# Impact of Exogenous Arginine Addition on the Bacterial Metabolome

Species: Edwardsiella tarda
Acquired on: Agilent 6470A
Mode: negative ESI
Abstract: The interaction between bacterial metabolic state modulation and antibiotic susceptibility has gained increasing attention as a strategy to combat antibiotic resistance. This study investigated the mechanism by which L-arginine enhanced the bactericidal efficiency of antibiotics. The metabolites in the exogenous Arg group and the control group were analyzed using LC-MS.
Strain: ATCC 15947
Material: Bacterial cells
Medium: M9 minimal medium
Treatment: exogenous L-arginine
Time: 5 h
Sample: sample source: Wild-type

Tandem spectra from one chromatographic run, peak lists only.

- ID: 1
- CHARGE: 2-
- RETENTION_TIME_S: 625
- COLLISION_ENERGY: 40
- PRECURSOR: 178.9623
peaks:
79.956: 208
110.975: 10000
150.953: 637
218.666: 214
218.692: 526
218.713: 641
218.732: 374
218.760: 208
223.415: 258
//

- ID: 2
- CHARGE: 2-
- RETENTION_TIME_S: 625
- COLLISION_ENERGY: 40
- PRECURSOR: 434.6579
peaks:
78.958: 763
110.984: 655
167.011: 981
185.021: 238
267.233: 10000
//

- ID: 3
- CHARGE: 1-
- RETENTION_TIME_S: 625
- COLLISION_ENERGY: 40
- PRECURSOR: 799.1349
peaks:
87.039: 854
112.984: 10000
224.821: 954
224.843: 1107
248.961: 2664
255.233: 2661
316.947: 1713
323.221: 1927
385.188: 1455
459.193: 1302
557.522: 1133
//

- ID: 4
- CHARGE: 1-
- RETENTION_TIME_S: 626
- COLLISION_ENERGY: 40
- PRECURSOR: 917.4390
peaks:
78.958: 1332
110.984: 916
112.985: 1555
167.011: 2445
218.022: 2393
218.049: 2698
255.233: 2120
267.233: 10000
323.222: 1418
335.221: 673
435.250: 3181
503.238: 3433
713.480: 1179
800.983: 500
//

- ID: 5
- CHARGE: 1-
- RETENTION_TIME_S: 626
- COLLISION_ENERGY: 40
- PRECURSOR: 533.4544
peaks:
78.958: 330
152.995: 252
255.233: 10000
255.258: 230
267.234: 623
268.236: 494
465.284: 271
533.456: 4580
//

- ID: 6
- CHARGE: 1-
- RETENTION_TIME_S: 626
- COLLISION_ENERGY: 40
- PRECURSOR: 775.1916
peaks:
78.958: 2106
110.985: 661
112.984: 6709
115.919: 753
167.011: 3284
180.973: 841
220.190: 4348
235.000: 715
248.962: 1262
267.233: 10000
435.254: 3730
503.238: 5830
616.826: 922
761.728: 747
//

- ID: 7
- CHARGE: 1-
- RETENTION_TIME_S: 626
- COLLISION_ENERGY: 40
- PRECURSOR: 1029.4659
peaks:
78.958: 1422
110.984: 679
118.041: 233
152.994: 282
167.011: 1412
221.123: 553
221.148: 796
234.998: 238
267.233: 10000
268.236: 325
435.252: 3801
503.241: 2347
593.796: 233
893.505: 639
//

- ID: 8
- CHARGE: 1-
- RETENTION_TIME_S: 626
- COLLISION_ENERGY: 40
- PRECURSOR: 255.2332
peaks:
255.148: 51
255.233: 10000
255.284: 61
255.299: 121
//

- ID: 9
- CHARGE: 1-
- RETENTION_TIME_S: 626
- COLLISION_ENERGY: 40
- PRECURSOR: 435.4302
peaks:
78.958: 1112
110.984: 772
167.011: 997
185.021: 255
267.233: 10000
268.236: 489
//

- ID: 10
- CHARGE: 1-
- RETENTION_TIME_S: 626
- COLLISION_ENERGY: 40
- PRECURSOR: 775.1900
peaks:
78.958: 1705
110.984: 525
110.992: 583
112.985: 5312
167.010: 1954
180.971: 1012
218.991: 4431
267.233: 10000
339.131: 587
435.253: 2544
503.238: 4033
//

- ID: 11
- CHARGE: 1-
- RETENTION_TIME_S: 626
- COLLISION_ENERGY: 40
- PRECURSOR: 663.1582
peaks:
78.958: 926
112.984: 10000
180.972: 1505
217.828: 6558
248.960: 2166
255.233: 4055
323.220: 3518
385.190: 1410
391.210: 1171
459.194: 1149
515.306: 555
572.041: 568
583.829: 681
595.425: 767
//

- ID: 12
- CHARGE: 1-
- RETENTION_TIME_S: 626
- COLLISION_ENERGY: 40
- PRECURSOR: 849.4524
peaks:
78.958: 1277
110.984: 737
112.984: 711
145.136: 278
167.011: 1718
185.020: 357
255.233: 1615
267.233: 10000
323.219: 1464
435.251: 4661
457.228: 475
468.800: 327
503.238: 2754
713.483: 799
//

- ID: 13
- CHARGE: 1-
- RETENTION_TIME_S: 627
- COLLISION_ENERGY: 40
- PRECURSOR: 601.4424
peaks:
50.978: 548
78.958: 687
152.995: 1168
196.020: 538
224.833: 731
234.790: 596
255.233: 10000
267.236: 1093
323.219: 6235
364.336: 562
491.107: 665
533.457: 2115
578.012: 620
//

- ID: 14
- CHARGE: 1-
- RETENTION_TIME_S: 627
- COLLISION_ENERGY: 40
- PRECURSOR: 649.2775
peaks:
78.958: 10000
84.037: 515
96.968: 792
122.915: 600
152.995: 6289
171.006: 3628
421.238: 1162
488.070: 699
649.276: 3718
//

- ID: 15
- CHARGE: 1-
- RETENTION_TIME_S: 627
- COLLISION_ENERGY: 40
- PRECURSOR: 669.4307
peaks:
107.908: 814
112.985: 1422
188.951: 746
255.233: 10000
267.233: 1017
323.221: 9297
325.843: 945
533.455: 1469
//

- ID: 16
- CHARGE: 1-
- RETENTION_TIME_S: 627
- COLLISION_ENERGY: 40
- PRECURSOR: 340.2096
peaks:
61.987: 10000
112.949: 576
117.146: 560
224.815: 975
224.837: 818
286.793: 693
340.208: 2263
//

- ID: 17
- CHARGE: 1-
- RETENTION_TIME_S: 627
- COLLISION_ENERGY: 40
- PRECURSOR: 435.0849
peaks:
78.958: 991
110.984: 723
167.011: 987
267.233: 10000
//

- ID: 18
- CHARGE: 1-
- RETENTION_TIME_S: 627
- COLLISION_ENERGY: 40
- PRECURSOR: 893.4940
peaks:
78.958: 1482
110.984: 1021
167.010: 1020
185.021: 285
267.233: 10000
268.237: 281
435.251: 6562
436.257: 225
893.495: 710
//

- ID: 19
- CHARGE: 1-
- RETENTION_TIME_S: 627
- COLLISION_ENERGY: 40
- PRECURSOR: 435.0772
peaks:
78.958: 987
110.984: 704
167.011: 1015
185.021: 237
267.234: 10000
268.236: 267
//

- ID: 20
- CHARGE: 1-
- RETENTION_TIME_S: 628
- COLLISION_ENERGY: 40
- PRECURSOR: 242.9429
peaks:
65.091: 292
66.077: 228
115.920: 306
118.965: 1659
146.960: 7119
160.977: 476
174.955: 10000
194.988: 282
202.992: 376
//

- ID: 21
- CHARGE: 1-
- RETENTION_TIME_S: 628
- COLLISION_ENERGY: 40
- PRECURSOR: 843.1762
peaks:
78.958: 1265
110.984: 891
112.984: 7295
141.980: 501
167.010: 1602
180.973: 1053
198.081: 531
248.962: 1722
267.233: 10000
435.254: 1823
503.239: 3071
551.993: 512
571.227: 926
593.215: 1003
//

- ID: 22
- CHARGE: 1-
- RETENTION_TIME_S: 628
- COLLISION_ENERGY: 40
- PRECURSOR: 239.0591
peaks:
61.997: 203
74.989: 899
88.919: 217
91.021: 916
102.956: 5527
117.147: 231
149.009: 238
218.987: 268
223.003: 327
223.028: 10000
224.030: 291
//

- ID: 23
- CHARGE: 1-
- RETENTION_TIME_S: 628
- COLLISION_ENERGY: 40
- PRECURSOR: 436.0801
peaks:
78.958: 2227
110.984: 1436
167.011: 1620
185.021: 339
267.233: 10000
268.236: 8799
//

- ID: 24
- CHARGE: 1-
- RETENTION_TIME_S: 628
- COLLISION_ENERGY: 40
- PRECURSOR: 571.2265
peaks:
78.958: 954
110.984: 687
112.984: 496
167.011: 1138
185.022: 226
267.233: 10000
268.236: 298
435.251: 4924
503.239: 2374
//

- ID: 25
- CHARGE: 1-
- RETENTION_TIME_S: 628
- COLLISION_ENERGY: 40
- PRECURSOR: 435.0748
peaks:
78.958: 988
110.984: 729
167.011: 1014
185.021: 215
267.233: 10000
268.236: 283
//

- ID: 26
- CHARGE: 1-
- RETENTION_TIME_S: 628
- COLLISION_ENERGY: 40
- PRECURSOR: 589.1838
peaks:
78.958: 222
100.932: 1041
112.984: 10000
115.920: 3472
130.943: 2749
146.960: 215
174.955: 290
180.972: 1738
248.960: 4709
250.940: 285
316.948: 2505
385.192: 403
//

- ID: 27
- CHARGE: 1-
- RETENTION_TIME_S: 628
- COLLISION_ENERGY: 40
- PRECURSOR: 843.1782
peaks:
78.958: 1455
110.984: 693
112.984: 8330
167.011: 2156
180.972: 1454
248.961: 2106
267.233: 10000
316.948: 691
435.252: 2964
446.929: 703
503.238: 4446
593.211: 901
606.193: 648
639.218: 898
//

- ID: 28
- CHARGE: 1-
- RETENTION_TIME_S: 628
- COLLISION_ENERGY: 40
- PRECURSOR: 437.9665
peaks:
78.958: 1975
80.962: 434
110.984: 1060
112.989: 291
167.011: 1054
168.014: 373
169.015: 510
267.233: 5186
268.236: 5352
269.239: 10000
270.242: 817
//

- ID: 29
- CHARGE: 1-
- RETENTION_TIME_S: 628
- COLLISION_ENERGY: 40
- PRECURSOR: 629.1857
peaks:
78.958: 1915
102.956: 5146
112.983: 1198
128.948: 1359
167.009: 1530
219.166: 3545
219.192: 5859
267.232: 10000
427.839: 1260
435.253: 2971
493.209: 6274
601.400: 1272
//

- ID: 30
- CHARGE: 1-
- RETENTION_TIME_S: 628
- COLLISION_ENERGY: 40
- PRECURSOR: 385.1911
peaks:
112.984: 10000
180.972: 1155
248.960: 1155
385.193: 748
//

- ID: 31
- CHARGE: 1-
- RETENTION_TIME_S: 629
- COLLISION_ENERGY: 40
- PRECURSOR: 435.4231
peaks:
78.958: 967
110.984: 720
167.011: 1002
185.021: 245
267.233: 10000
268.237: 823
//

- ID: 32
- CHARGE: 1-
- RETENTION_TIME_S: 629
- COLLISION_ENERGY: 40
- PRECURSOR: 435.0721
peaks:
78.958: 1102
110.984: 812
167.011: 923
185.021: 244
267.233: 10000
//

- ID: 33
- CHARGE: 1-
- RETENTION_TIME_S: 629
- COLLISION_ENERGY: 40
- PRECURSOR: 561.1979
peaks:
50.902: 555
78.958: 3184
102.955: 1140
113.086: 692
152.995: 2732
167.010: 1490
175.885: 654
251.871: 661
267.233: 10000
268.236: 1241
435.252: 1058
493.209: 4434
//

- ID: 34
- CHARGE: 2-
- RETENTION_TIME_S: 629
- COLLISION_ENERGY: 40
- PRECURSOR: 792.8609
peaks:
112.984: 10000
115.920: 1680
130.943: 1337
152.995: 615
174.956: 428
180.972: 1964
218.028: 3047
248.960: 3447
267.233: 634
316.948: 3472
384.935: 4343
385.191: 525
452.922: 2295
520.910: 969
//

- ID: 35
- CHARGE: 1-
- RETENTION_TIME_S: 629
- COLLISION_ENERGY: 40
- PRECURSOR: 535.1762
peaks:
78.958: 10000
115.920: 1254
116.928: 1334
152.995: 2810
178.883: 2549
179.891: 2815
193.907: 3691
196.894: 1639
221.802: 1656
221.827: 2378
255.232: 1306
267.232: 1395
491.191: 2556
535.177: 9536
//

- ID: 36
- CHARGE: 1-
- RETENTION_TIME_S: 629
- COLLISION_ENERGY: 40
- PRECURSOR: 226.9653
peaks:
70.998: 966
71.048: 893
102.988: 2079
105.019: 904
114.987: 1650
130.983: 9912
142.992: 2146
158.977: 10000
162.998: 1782
178.992: 1468
206.987: 1119
221.794: 1435
221.821: 3095
//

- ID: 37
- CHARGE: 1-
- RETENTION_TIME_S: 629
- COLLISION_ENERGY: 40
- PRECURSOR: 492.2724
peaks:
78.958: 2554
140.010: 321
152.995: 1576
176.218: 231
196.038: 1031
227.202: 1449
255.233: 667
256.236: 1588
267.233: 6870
267.265: 409
295.226: 448
295.264: 10000
424.251: 1505
435.252: 707
//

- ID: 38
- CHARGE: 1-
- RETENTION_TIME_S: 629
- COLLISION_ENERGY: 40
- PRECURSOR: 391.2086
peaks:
83.887: 1378
111.029: 1277
112.984: 8564
219.772: 7271
230.975: 1326
236.786: 1345
255.234: 10000
266.987: 2583
323.220: 9565
//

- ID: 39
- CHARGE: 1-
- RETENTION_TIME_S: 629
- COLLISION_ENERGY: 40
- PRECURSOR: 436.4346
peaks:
78.958: 1143
110.984: 803
167.011: 938
168.014: 242
185.021: 228
267.233: 2505
268.237: 10000
269.240: 373
//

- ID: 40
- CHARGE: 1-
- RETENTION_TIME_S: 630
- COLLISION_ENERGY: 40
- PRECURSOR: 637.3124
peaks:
68.893: 1427
78.958: 8174
110.975: 3860
128.982: 1109
145.913: 1177
152.995: 10000
171.007: 1582
223.885: 1357
267.234: 2454
347.961: 1482
421.236: 3484
575.312: 1641
//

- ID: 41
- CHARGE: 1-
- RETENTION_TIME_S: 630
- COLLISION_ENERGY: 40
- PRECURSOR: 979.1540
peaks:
78.958: 1249
112.984: 10000
167.011: 1726
180.973: 1329
248.960: 3826
267.232: 9863
316.948: 1862
435.252: 1842
446.927: 932
503.241: 2169
514.919: 1212
639.218: 1539
661.201: 1092
694.666: 856
//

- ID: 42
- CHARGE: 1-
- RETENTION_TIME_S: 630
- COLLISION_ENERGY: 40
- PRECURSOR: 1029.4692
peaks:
78.958: 1370
110.984: 1006
167.010: 1365
197.185: 218
267.233: 10000
433.851: 232
435.252: 5103
436.253: 288
466.447: 246
503.240: 2445
505.795: 253
625.251: 306
748.519: 301
893.500: 825
//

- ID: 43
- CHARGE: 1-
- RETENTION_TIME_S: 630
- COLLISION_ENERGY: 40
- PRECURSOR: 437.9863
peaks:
78.958: 1952
80.962: 367
110.984: 1227
112.988: 411
167.011: 1068
168.013: 410
169.015: 606
267.233: 5518
268.236: 5015
269.239: 10000
270.242: 881
//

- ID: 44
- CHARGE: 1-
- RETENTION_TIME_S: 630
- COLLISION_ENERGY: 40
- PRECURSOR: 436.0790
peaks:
78.958: 1221
110.984: 901
167.011: 1279
185.021: 305
267.233: 10000
268.236: 4194
//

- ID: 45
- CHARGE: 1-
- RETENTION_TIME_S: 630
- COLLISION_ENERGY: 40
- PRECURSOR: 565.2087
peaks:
78.958: 9541
110.984: 2124
152.995: 3254
164.926: 3115
167.010: 3467
217.839: 1746
217.871: 10000
217.904: 3015
267.232: 2683
268.976: 3584
387.161: 3071
443.534: 1487
516.434: 1511
519.206: 5923
//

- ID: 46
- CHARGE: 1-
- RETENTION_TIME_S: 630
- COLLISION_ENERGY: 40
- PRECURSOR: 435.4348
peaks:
78.958: 955
110.984: 799
167.011: 959
185.021: 228
267.233: 10000
268.236: 629
//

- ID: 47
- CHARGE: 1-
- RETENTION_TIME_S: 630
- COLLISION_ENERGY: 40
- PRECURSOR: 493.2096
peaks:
78.958: 1672
110.984: 736
152.995: 395
167.010: 1111
218.258: 801
224.822: 341
224.843: 320
255.234: 313
267.233: 10000
268.237: 1161
295.265: 420
296.268: 1921
435.251: 3474
493.210: 3682
//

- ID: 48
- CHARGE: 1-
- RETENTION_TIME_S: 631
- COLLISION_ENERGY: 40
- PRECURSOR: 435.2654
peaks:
78.958: 1053
110.984: 760
167.011: 992
185.021: 252
267.233: 10000
268.236: 336
//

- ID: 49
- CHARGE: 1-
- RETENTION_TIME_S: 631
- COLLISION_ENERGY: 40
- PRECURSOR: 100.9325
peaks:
61.961: 53
70.918: 52
71.101: 55
83.930: 59
86.000: 271
100.932: 10000
//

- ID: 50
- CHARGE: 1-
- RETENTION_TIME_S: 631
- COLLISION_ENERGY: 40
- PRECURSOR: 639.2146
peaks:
78.958: 1131
110.984: 788
112.984: 1776
167.010: 1619
219.257: 497
234.998: 240
267.233: 10000
268.236: 376
335.221: 316
435.251: 5186
503.239: 2876
//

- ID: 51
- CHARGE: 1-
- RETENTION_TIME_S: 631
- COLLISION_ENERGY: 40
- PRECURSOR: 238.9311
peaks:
74.990: 829
91.021: 852
102.956: 5337
112.984: 326
149.009: 321
156.870: 208
190.993: 238
198.998: 238
223.028: 10000
224.030: 273
//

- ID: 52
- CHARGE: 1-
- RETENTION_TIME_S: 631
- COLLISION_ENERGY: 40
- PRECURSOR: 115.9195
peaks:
99.925: 2849
100.925: 144
115.920: 10000
//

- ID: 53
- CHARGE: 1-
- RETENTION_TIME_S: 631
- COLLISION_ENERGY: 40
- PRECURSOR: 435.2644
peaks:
78.958: 1010
110.984: 793
167.011: 905
185.021: 259
267.233: 10000
268.236: 356
//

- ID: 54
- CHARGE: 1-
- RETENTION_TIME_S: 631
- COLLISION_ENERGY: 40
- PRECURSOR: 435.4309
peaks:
78.958: 976
110.984: 681
167.011: 977
185.021: 219
217.808: 259
267.233: 10000
268.236: 447
//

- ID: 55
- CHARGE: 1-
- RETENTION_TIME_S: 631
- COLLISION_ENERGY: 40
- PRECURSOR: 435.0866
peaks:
78.958: 1511
110.984: 1032
167.011: 1355
185.021: 327
267.233: 10000
268.237: 4656
//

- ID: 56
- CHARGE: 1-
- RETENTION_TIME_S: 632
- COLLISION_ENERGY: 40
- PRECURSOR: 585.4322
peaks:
50.953: 559
67.008: 461
78.957: 512
152.994: 989
167.924: 579
174.955: 508
205.160: 2595
217.748: 941
217.790: 2644
224.837: 694
424.854: 544
529.372: 760
544.482: 555
585.431: 10000
//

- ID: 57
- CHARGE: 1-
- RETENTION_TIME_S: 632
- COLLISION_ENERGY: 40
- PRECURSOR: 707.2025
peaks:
78.958: 914
110.984: 601
112.984: 3982
167.010: 1642
180.973: 415
217.910: 1781
234.999: 340
267.233: 10000
268.237: 320
335.221: 278
435.252: 2700
503.238: 4021
571.228: 325
593.213: 276
//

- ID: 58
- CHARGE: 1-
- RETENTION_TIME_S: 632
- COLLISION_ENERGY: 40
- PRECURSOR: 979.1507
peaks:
78.958: 1029
112.984: 10000
167.011: 1913
180.972: 1018
219.207: 2180
219.234: 2308
248.961: 2183
267.233: 7676
316.949: 1613
435.253: 2153
446.928: 1033
503.239: 2808
593.214: 1165
639.211: 1602
//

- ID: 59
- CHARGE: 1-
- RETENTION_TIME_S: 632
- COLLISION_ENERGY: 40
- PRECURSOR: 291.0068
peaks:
78.958: 1879
86.985: 3618
112.984: 10000
152.995: 4753
154.973: 3381
157.801: 1395
166.993: 2927
186.999: 3486
202.991: 1720
207.005: 2595
216.139: 1433
217.870: 9111
217.897: 6968
253.217: 1890
//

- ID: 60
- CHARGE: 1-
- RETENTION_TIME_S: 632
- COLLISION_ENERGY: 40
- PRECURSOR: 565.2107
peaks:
78.958: 10000
89.024: 1755
136.930: 1603
152.995: 5684
160.932: 1807
164.926: 2744
167.011: 2554
267.232: 3494
268.974: 3130
387.165: 2646
405.031: 2113
439.688: 1765
519.207: 5942
//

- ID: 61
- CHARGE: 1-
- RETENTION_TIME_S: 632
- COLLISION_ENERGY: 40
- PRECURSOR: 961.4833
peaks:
78.958: 1185
90.871: 274
110.984: 774
167.010: 1167
201.993: 280
267.233: 10000
268.237: 555
348.950: 327
366.251: 291
435.252: 3997
436.256: 264
503.237: 1203
587.383: 248
893.498: 681
//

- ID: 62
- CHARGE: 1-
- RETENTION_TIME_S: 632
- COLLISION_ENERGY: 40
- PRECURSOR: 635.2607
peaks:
78.958: 10000
114.987: 1210
150.061: 1028
152.995: 7544
154.886: 1024
158.977: 2230
171.006: 3958
224.204: 1099
226.966: 2084
294.952: 1216
311.876: 1108
337.184: 1160
407.215: 1433
635.266: 2742
//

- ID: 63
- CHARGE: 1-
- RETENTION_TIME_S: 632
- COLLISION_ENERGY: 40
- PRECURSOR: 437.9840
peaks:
78.958: 1908
80.962: 342
110.984: 1242
112.988: 367
167.011: 1076
168.014: 499
169.015: 660
185.021: 277
267.233: 5327
268.236: 5088
269.239: 10000
270.243: 822
//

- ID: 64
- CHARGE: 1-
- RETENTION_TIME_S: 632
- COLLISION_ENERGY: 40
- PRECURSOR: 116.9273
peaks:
99.925: 1844
100.925: 474
116.928: 10000
//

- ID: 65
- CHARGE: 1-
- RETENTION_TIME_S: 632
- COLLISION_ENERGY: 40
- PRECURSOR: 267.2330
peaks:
115.919: 163
130.943: 150
218.980: 77
267.233: 10000
//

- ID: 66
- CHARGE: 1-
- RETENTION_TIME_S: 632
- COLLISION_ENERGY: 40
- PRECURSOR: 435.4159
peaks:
78.958: 991
110.984: 753
167.010: 989
185.021: 222
267.233: 10000
268.236: 569
//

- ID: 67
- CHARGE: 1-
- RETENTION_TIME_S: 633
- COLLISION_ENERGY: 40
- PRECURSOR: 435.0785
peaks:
78.958: 1028
110.984: 709
167.011: 912
185.021: 270
267.233: 10000
//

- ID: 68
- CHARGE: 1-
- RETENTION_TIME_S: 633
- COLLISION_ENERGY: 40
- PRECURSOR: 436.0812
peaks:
78.958: 1348
110.984: 1002
167.011: 1321
185.021: 268
267.233: 10000
268.237: 4907
//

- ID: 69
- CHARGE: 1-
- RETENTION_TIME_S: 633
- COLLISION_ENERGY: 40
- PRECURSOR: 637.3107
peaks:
78.958: 6899
110.975: 2041
152.995: 10000
267.234: 1830
327.179: 1189
351.934: 1216
421.235: 2330
575.312: 1373
//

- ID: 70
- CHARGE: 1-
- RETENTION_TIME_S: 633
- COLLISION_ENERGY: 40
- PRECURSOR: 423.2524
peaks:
78.958: 893
110.984: 661
167.011: 750
185.021: 226
218.260: 280
255.233: 10000
256.236: 341
423.252: 2969
//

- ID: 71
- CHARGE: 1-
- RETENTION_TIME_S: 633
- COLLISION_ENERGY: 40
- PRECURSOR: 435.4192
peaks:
78.958: 991
110.984: 792
167.010: 973
185.021: 285
267.233: 10000
268.236: 644
//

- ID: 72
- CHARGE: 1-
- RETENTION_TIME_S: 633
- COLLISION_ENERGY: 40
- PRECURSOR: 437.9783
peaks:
78.958: 1785
80.962: 360
110.984: 1132
112.989: 330
167.010: 1036
168.014: 401
169.015: 641
219.099: 534
267.233: 5449
268.236: 4814
269.239: 10000
270.242: 655
//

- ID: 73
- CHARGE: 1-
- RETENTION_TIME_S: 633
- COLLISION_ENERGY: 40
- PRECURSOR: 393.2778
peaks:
71.079: 1097
78.958: 1060
115.919: 1384
123.922: 887
151.199: 951
218.145: 1801
218.170: 10000
225.186: 4580
352.991: 1207
//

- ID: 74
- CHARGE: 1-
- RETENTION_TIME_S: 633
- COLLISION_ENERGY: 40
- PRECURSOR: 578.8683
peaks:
78.958: 3328
102.956: 10000
112.985: 3345
152.995: 4780
220.898: 3462
238.931: 5610
248.961: 1128
267.234: 957
281.248: 1917
282.252: 3091
306.918: 3779
510.294: 2734
511.297: 938
568.430: 941
//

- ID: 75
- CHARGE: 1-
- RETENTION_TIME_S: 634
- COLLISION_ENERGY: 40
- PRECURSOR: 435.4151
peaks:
78.958: 1040
110.984: 743
167.011: 1028
185.021: 213
267.233: 10000
268.236: 593
//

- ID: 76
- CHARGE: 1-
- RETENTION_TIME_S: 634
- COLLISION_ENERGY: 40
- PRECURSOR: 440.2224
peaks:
99.925: 10000
115.920: 1152
116.928: 443
155.951: 3728
283.229: 392
283.264: 1547
296.033: 350
440.224: 7358
//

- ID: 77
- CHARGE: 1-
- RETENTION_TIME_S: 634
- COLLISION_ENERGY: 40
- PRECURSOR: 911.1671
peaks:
78.958: 1404
112.985: 8096
167.010: 1490
201.794: 642
218.255: 6357
248.960: 2944
267.233: 10000
435.255: 2268
503.242: 3779
571.229: 1078
580.294: 728
593.217: 950
639.221: 911
//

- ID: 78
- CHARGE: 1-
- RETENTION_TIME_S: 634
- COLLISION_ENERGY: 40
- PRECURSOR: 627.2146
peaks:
78.958: 1047
110.984: 782
112.984: 1332
167.010: 1071
255.232: 10000
423.253: 5894
484.383: 728
491.239: 3037
//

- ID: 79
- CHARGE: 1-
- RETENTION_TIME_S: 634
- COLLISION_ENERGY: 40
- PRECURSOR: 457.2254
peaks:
71.013: 1060
78.958: 1564
99.925: 2455
100.932: 2927
115.920: 10000
116.927: 8032
167.011: 3459
172.954: 6079
224.824: 1001
457.226: 3938
//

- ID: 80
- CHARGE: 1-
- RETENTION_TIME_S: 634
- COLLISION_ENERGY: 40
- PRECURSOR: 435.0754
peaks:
78.958: 936
110.984: 764
167.011: 844
185.021: 211
267.233: 10000
268.237: 211
//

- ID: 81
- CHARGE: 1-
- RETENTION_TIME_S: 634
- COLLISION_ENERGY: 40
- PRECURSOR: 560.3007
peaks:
78.958: 5542
152.995: 5205
218.005: 10000
218.030: 1300
227.203: 1132
255.234: 2145
256.236: 4104
267.233: 9863
292.060: 1351
295.265: 3198
424.256: 3533
492.241: 2100
492.314: 2947
560.301: 4075
//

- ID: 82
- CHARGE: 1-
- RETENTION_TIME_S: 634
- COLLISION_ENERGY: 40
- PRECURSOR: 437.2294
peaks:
78.958: 1913
80.962: 219
110.984: 1113
112.988: 309
167.010: 1155
168.014: 420
169.015: 465
185.021: 223
267.233: 5586
268.237: 4907
269.215: 529
269.240: 10000
//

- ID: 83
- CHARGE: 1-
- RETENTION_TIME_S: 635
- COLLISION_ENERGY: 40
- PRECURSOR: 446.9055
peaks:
67.045: 290
118.965: 340
146.960: 4407
160.976: 364
174.955: 10000
183.936: 363
242.943: 4397
242.967: 369
399.294: 356
430.219: 419
//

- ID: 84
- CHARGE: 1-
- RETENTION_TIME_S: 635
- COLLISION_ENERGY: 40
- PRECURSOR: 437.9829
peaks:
78.958: 2050
80.962: 311
110.984: 1059
112.989: 399
167.010: 912
168.014: 418
169.014: 636
185.021: 265
187.025: 217
219.073: 602
267.233: 5420
268.236: 5142
269.239: 10000
270.242: 683
//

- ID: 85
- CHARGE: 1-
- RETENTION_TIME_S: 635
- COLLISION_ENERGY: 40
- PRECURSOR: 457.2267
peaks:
71.013: 1176
78.958: 2097
79.063: 1146
99.925: 3821
100.932: 1738
115.919: 10000
116.927: 8423
139.978: 1057
167.011: 3877
172.954: 7168
226.204: 1282
457.228: 4248
//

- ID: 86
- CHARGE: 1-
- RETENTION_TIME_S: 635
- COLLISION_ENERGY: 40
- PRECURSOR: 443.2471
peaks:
102.956: 7988
112.985: 2230
152.995: 951
170.943: 935
218.179: 2198
218.206: 2260
238.931: 3352
306.917: 583
359.154: 10000
427.216: 4204
443.247: 1602
//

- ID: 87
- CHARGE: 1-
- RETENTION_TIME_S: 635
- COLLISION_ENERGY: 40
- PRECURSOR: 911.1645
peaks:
78.958: 1139
112.984: 10000
167.011: 2131
224.821: 1085
224.842: 981
248.960: 2610
267.233: 8989
316.945: 1058
435.254: 1967
446.926: 1530
503.240: 2971
571.227: 1158
593.207: 1171
639.214: 1428
//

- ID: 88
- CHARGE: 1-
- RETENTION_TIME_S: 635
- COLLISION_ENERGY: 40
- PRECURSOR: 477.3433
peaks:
78.958: 10000
237.082: 8979
238.135: 7754
281.248: 9873
//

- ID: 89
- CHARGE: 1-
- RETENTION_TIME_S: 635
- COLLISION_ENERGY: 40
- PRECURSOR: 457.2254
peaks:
71.013: 1282
78.958: 3105
83.945: 1147
99.925: 2725
100.932: 1948
110.984: 1248
115.920: 10000
116.927: 7329
167.011: 2832
172.954: 3994
206.899: 1471
317.707: 1135
//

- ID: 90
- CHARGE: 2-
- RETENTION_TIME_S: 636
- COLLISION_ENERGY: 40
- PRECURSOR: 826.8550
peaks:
151.283: 760
180.972: 1188
217.768: 10000
248.961: 3074
303.453: 1235
316.947: 2286
362.102: 955
452.921: 977
520.906: 928
581.669: 964
586.182: 845
1099.815: 967
1307.715: 1328
//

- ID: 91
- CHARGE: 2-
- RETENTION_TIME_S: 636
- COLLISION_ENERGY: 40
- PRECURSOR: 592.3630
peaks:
90.004: 633
90.012: 665
112.984: 969
152.995: 9941
167.010: 1909
267.233: 4980
279.233: 10000
280.236: 964
281.248: 2573
415.227: 1030
461.248: 946
618.593: 833
1137.722: 905
1183.455: 965
//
